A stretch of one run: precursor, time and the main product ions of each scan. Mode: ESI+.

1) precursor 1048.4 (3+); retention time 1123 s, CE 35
| m/z | rel. int. |
|---|---|
| 1435.7 | 13 |
| 1378.0 | 17 |
| 1027.3 | 100 |
| 1023.6 | 41 |
| 1021.7 | 30 |
| 1021.0 | 15 |
| 1017.6 | 23 |
| 1014.1 | 16 |
| 1012.4 | 17 |
| 1008.1 | 18 |
| 994.5 | 15 |
| 991.8 | 15 |
| 988.3 | 15 |
| 969.2 | 15 |

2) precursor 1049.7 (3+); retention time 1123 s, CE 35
| m/z | rel. int. |
|---|---|
| 1491.4 | 20 |
| 1029.9 | 18 |
| 1027.9 | 100 |
| 1027.2 | 35 |
| 1025.0 | 23 |
| 1024.1 | 47 |
| 1022.5 | 20 |
| 1021.7 | 32 |
| 1015.2 | 28 |
| 1014.4 | 21 |
| 1012.6 | 30 |
| 1008.9 | 23 |
| 1000.9 | 18 |
| 994.4 | 21 |

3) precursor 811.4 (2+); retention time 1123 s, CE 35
| m/z | rel. int. |
|---|---|
| 1222.4 | 8 |
| 1221.5 | 10 |
| 1165.4 | 15 |
| 1164.4 | 19 |
| 1065.4 | 9 |
| 788.5 | 12 |
| 787.8 | 9 |
| 737.4 | 15 |
| 736.5 | 100 |
| 727.7 | 8 |
| 722.5 | 18 |
| 680.4 | 38 |
| 679.7 | 38 |
| 666.1 | 23 |

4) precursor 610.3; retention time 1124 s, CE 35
| m/z | rel. int. |
|---|---|
| 592.3 | 3 |
| 578.2 | 8 |
| 577.2 | 24 |
| 449.2 | 24 |
| 448.2 | 100 |
| 436.1 | 15 |
| 398.2 | 24 |
| 397.2 | 100 |
| 368.2 | 10 |
| 366.3 | 6 |
| 365.2 | 15 |
| 236.1 | 9 |
| 195.1 | 19 |
| 174.2 | 4 |

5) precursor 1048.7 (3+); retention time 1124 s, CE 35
| m/z | rel. int. |
|---|---|
| 1490.6 | 35 |
| 1453.3 | 32 |
| 1435.9 | 36 |
| 1027.3 | 100 |
| 1024.2 | 35 |
| 1023.5 | 27 |
| 1021.5 | 88 |
| 1017.6 | 81 |
| 1015.3 | 28 |
| 1014.2 | 42 |
| 1011.9 | 48 |
| 1008.4 | 20 |
| 1002.3 | 21 |
| 993.7 | 27 |

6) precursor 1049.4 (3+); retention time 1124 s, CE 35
| m/z | rel. int. |
|---|---|
| 1491.7 | 28 |
| 1436.1 | 64 |
| 1028.2 | 69 |
| 1027.4 | 100 |
| 1024.0 | 35 |
| 1022.0 | 43 |
| 1021.4 | 28 |
| 1018.8 | 25 |
| 1017.9 | 35 |
| 1014.5 | 35 |
| 1012.5 | 23 |
| 1008.7 | 37 |
| 994.4 | 78 |
| 973.2 | 25 |

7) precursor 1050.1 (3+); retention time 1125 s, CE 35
| m/z | rel. int. |
|---|---|
| 1437.6 | 18 |
| 1028.8 | 20 |
| 1027.9 | 100 |
| 1025.2 | 28 |
| 1024.3 | 26 |
| 1022.1 | 53 |
| 1018.5 | 75 |
| 1015.9 | 26 |
| 1014.9 | 32 |
| 1012.4 | 34 |
| 1001.5 | 21 |
| 995.2 | 27 |
| 994.5 | 19 |
| 988.7 | 20 |

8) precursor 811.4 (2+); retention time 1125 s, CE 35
| m/z | rel. int. |
|---|---|
| 1222.5 | 14 |
| 1221.4 | 7 |
| 1165.5 | 22 |
| 1164.5 | 16 |
| 1066.4 | 9 |
| 1065.4 | 10 |
| 793.6 | 9 |
| 788.2 | 19 |
| 737.5 | 22 |
| 736.7 | 100 |
| 722.7 | 18 |
| 680.5 | 53 |
| 679.7 | 23 |
| 666.1 | 26 |

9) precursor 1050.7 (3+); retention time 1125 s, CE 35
| m/z | rel. int. |
|---|---|
| 1380.2 | 43 |
| 1029.5 | 44 |
| 1028.7 | 100 |
| 1028.1 | 47 |
| 1024.9 | 45 |
| 1023.0 | 46 |
| 1022.3 | 47 |
| 1019.0 | 54 |
| 1016.0 | 33 |
| 1015.2 | 39 |
| 1013.1 | 53 |
| 1009.6 | 34 |
| 1004.0 | 43 |
| 995.2 | 51 |

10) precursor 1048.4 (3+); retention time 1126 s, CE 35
| m/z | rel. int. |
|---|---|
| 1491.3 | 16 |
| 1028.1 | 23 |
| 1027.3 | 100 |
| 1023.8 | 33 |
| 1022.0 | 17 |
| 1021.2 | 40 |
| 1017.8 | 33 |
| 1014.5 | 29 |
| 1012.3 | 22 |
| 1008.4 | 18 |
| 1002.4 | 28 |
| 975.4 | 21 |
| 973.1 | 20 |
| 963.3 | 16 |

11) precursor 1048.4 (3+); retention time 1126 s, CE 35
| m/z | rel. int. |
|---|---|
| 1490.6 | 38 |
| 1435.6 | 30 |
| 1374.3 | 21 |
| 1027.3 | 100 |
| 1024.1 | 29 |
| 1023.5 | 42 |
| 1021.3 | 45 |
| 1017.7 | 40 |
| 1015.3 | 22 |
| 1014.3 | 23 |
| 1012.4 | 21 |
| 1008.4 | 23 |
| 1002.0 | 27 |
| 993.9 | 30 |

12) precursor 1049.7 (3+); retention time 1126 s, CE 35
| m/z | rel. int. |
|---|---|
| 1491.1 | 23 |
| 1436.5 | 14 |
| 1028.9 | 15 |
| 1027.9 | 100 |
| 1024.6 | 16 |
| 1023.8 | 32 |
| 1022.6 | 14 |
| 1022.0 | 19 |
| 1018.2 | 27 |
| 1016.1 | 14 |
| 1015.0 | 21 |
| 995.4 | 14 |
| 988.5 | 19 |
| 964.2 | 15 |

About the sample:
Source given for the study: Spinacia oleracea
MS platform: LTQ-FT (Thermo Fisher Scientific)
Sample: tissue: leaf; treatment: UV cut film; cultivar: Nihon
